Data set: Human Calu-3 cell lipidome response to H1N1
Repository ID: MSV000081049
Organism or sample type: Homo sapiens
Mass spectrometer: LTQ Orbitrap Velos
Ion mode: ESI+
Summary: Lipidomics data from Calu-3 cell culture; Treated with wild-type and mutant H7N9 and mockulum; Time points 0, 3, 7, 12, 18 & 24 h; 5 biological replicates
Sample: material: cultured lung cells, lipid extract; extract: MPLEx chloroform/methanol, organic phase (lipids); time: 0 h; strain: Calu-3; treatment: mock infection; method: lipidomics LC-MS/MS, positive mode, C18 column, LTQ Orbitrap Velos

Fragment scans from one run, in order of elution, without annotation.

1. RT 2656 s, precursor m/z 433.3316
mz,intensity
98.984,100
149.023,4
208.953,22
210.950,34
212.947,3
320.919,7
322.916,5

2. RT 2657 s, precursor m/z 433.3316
mz,intensity
99.112,4
141.183,4
143.839,4
179.189,7
187.154,5
209.083,5
210.926,25
275.254,6
289.224,6
293.222,11
300.197,4
318.915,4
320.996,100
321.841,21
322.967,89
324.013,5
344.997,14
348.092,4
359.436,4
377.055,16
379.426,4
395.186,4
415.404,5
430.216,5

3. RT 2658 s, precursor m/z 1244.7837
mz,intensity
388.203,23
572.401,61
600.180,18
639.751,35
672.675,42
718.625,40
728.381,24
749.541,44
811.285,28
832.660,66
855.791,52
872.348,32
879.764,29
888.473,100
893.502,32
960.558,70
962.319,24
1016.452,73
1064.807,40
1077.116,57
1082.707,81
1088.790,18
1092.828,26
1184.453,33
1208.048,47
1209.231,67
1210.822,63
1212.633,34
1216.037,28
1223.315,51
1226.749,49
1242.114,23

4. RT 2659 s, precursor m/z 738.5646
mz,intensity
154.984,14
179.185,4
184.033,11
193.192,3
195.139,8
201.160,3
205.186,5
210.973,22
247.169,13
265.174,74
275.306,4
285.237,16
303.300,40
321.323,19
323.273,4
339.318,11
393.454,4
401.232,33
419.228,38
457.300,24
473.424,3
475.288,38
529.486,13
549.491,3
585.539,4
603.679,100
680.480,6
683.598,6
721.627,4

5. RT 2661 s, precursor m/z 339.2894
mz,intensity
95.099,18
109.083,15
111.152,8
121.134,25
123.140,5
125.147,7
135.165,33
137.176,7
149.133,12
163.083,19
177.160,12
179.158,4
191.215,4
195.200,4
205.153,6
247.240,66
265.241,100
266.012,5
322.307,5

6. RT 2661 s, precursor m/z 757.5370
mz,intensity
146.982,4
149.045,4
155.010,12
184.073,100
185.076,13
186.078,4
207.998,4
221.084,6
265.252,5
281.051,11
299.061,10
339.289,28
341.019,5
355.071,5
359.029,5
415.038,11
429.088,4

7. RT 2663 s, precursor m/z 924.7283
mz,intensity
298.875,8
321.141,9
341.208,8
345.328,10
358.240,19
427.233,8
545.339,10
564.112,8
569.382,8
587.337,11
608.152,12
611.857,15
628.041,13
638.402,9
640.425,9
641.989,14
662.571,15
663.506,12
664.581,100
665.474,8
668.578,9
682.671,12
706.391,24
739.476,9
762.200,11
781.615,8
804.414,8
864.632,8
865.603,12
866.650,9
868.543,11
880.860,11
889.985,15
897.349,11
906.692,40
907.609,28

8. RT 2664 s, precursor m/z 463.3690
mz,intensity
97.902,9
124.938,13
149.023,100
150.026,77
151.028,27
155.052,8
179.058,7
208.836,7
224.978,21
274.881,8
371.933,8
447.168,8
457.767,8

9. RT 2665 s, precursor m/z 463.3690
mz,intensity
141.138,19
142.147,9
150.064,2
155.159,8
156.123,4
227.244,4
277.192,2
289.221,9
290.174,19
291.237,34
297.077,3
303.263,11
304.186,11
305.291,21
307.283,8
308.351,16
309.269,13
311.278,2
322.311,15
323.307,15
333.193,3
351.233,5
353.041,2
375.322,4
389.164,3
397.477,2
405.395,4
420.438,4
427.499,6
445.412,67
446.265,15
457.812,2
463.367,100

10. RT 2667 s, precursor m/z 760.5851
mz,intensity
184.004,100
575.541,94
576.198,4
577.543,3
619.661,9
662.603,3
701.516,19
742.553,5

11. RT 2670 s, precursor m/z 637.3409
mz,intensity
315.192,4
320.114,4
368.328,5
375.143,10
376.107,13
386.160,4
431.164,27
432.248,28
525.279,3
581.260,100
593.555,3
619.424,5

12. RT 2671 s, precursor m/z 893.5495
mz,intensity
282.958,36
611.554,100
633.588,66
651.605,14

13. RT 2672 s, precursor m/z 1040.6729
mz,intensity
594.144,14
675.484,16
678.782,41
698.038,21
716.650,53
754.609,35
776.876,28
784.144,12
816.936,42
839.838,10
878.569,41
919.597,99
921.795,82
945.508,43
960.432,56
978.673,44
981.491,50
996.570,58
1005.069,38
1022.238,25
1023.243,100

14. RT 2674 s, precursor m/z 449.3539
mz,intensity
110.984,7
126.030,6
133.133,6
149.023,100
150.026,73
151.028,29
198.196,6
269.205,6
418.143,5
449.356,23

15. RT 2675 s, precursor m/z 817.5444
mz,intensity
163.110,4
184.073,100
185.076,13
200.197,3
219.173,23
568.906,3
611.797,4
627.704,3
678.473,3

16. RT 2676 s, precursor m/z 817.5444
mz,intensity
221.999,27
264.170,9
375.366,28
382.978,21
441.533,16
449.278,26
473.365,14
518.272,43
533.221,35
571.584,30
575.619,22
596.544,14
601.361,27
603.465,12
633.440,19
641.960,11
649.323,12
651.714,22
703.664,65
709.385,20
719.637,20
757.550,100
761.400,31
773.652,16
774.400,22
781.548,19
785.507,23
786.584,18
791.076,20
798.957,7
800.645,30

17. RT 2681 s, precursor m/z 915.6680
mz,intensity
269.046,3
286.891,100
288.028,4
469.340,29
549.468,3
651.506,8
673.548,5
855.652,3
897.638,13

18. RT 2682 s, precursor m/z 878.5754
mz,intensity
184.063,16
298.365,6
435.256,8
463.261,7
495.486,7
521.737,7
554.418,9
565.545,7
566.406,9
577.181,9
602.622,8
622.792,7
636.427,19
654.791,8
655.625,8
678.603,10
686.443,6
688.459,7
695.771,10
699.241,8
699.936,10
700.697,16
711.688,14
716.859,9
721.484,15
780.737,23
791.632,54
794.668,6
818.520,11
819.698,100
822.620,10
835.652,7
841.526,12
848.357,9
860.569,43
862.317,9

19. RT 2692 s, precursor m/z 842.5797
mz,intensity
183.976,16
458.356,14
485.547,13
488.665,25
500.468,20
505.459,22
518.510,20
550.568,15
560.257,15
579.201,23
586.236,48
588.292,59
603.397,16
605.459,29
616.257,19
617.788,18
624.462,17
631.303,30
635.830,18
645.024,15
657.738,40
659.465,66
670.510,20
674.927,44
703.357,18
719.540,18
740.458,18
744.728,47
748.526,19
752.284,17
755.608,14
782.826,37
784.685,14
786.434,14
820.516,28
824.382,100

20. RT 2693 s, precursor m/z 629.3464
mz,intensity
137.056,22
145.141,28
146.009,37
175.141,42
176.118,21
181.885,22
197.238,21
201.172,38
203.210,38
204.196,24
231.172,29
240.255,40
243.179,39
245.203,32
256.315,33
287.260,28
288.166,50
298.214,42
303.237,30
313.239,30
327.222,21
339.311,35
341.258,54
345.411,27
346.384,66
372.348,76
373.405,21
374.447,23
377.278,30
488.215,51
511.300,28
569.434,52
570.580,46
572.251,21
573.616,59
611.472,100

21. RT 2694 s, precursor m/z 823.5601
mz,intensity
222.016,21
222.950,7
305.974,32
362.368,9
363.365,8
386.194,27
449.371,9
459.331,100
461.261,8
465.287,8
467.297,21
483.268,26
485.349,98
542.221,7
604.478,40
605.484,92
638.548,8
640.650,33
678.235,8
705.529,6
719.731,8
721.733,10
722.498,12
725.722,27
736.623,10
738.748,13
751.317,7
763.665,19
764.520,18
766.559,8
767.487,28
778.573,13
795.478,12
802.095,16
805.582,53
806.310,15

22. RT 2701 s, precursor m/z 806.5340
mz,intensity
184.059,4
241.116,6
370.120,37
588.377,100
607.602,15
625.523,4
719.369,4
747.599,9
788.671,5

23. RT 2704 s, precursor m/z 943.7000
mz,intensity
286.993,5
288.076,3
483.378,100
484.137,3
679.521,4
683.533,15
684.671,3
687.173,3
800.691,3
833.597,5
855.676,5
884.370,4
907.700,7
925.606,5
926.741,10

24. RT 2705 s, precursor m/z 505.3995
mz,intensity
132.996,7
211.093,4
256.275,8
257.311,7
269.150,5
290.189,4
299.010,4
329.361,4
349.133,10
359.342,10
361.737,8
377.298,7
421.233,5
427.191,5
431.301,7
445.137,7
446.118,13
447.423,17
448.035,4
449.497,4
463.372,7
470.197,15
487.377,100
488.347,65
489.092,5
497.263,25

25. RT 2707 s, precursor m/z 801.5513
mz,intensity
183.996,17
184.802,4
186.049,4
255.063,3
306.940,4
309.172,3
409.426,4
441.311,3
461.086,10
471.229,4
489.273,24
537.601,4
538.464,4
545.146,7
563.406,10
621.497,5
632.536,3
647.607,4
660.442,4
673.222,14
684.052,5
703.527,6
712.536,5
715.431,5
724.939,5
728.425,6
738.550,4
741.572,4
742.450,6
743.503,4
757.667,4
774.400,9
779.258,5
783.661,17
785.341,5
801.561,100

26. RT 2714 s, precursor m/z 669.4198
mz,intensity
343.355,8
429.205,20
431.486,11
481.517,19
530.786,11
571.551,22
613.050,25
646.415,31
651.402,100

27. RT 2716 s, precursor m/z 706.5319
mz,intensity
184.041,100
185.023,29
186.105,26
195.069,3
263.271,4
482.578,4
483.437,8
519.525,6
523.372,6
563.350,6
575.544,7
601.594,6
622.430,3
650.481,5
663.339,4
688.927,8
689.599,15

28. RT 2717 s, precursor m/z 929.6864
mz,intensity
287.019,13
316.016,8
369.193,7
429.280,5
469.428,100
483.400,97
497.539,6
647.330,6
665.635,5
667.417,11
669.549,14
713.636,7
729.477,7
748.612,11
764.538,5
767.625,9
787.260,10
804.243,8
818.241,7
825.324,8
836.893,10
843.590,10
845.344,7
869.807,13
870.530,11
885.230,5
888.213,18
889.735,8
891.345,11
892.574,7
898.621,8
900.655,11
911.681,18
912.717,11
920.243,10
929.698,66

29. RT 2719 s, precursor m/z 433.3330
mz,intensity
209.008,5
210.869,13
275.079,11
303.182,6
318.844,12
320.954,100
322.911,75
376.345,5
387.411,3
406.080,3

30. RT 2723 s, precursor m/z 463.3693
mz,intensity
113.109,5
141.140,53
142.174,36
143.144,6
149.010,6
155.087,29
156.118,41
157.155,9
165.111,5
167.055,5
169.033,4
193.122,5
209.122,7
277.031,5
289.096,21
290.150,63
291.115,78
295.224,6
303.207,24
304.082,54
305.119,60
307.226,5
308.105,20
309.171,19
322.236,26
323.296,36
333.090,7
345.237,7
351.227,59
353.869,4
393.352,5
427.474,7
433.017,5
436.345,5
445.431,100
446.312,12
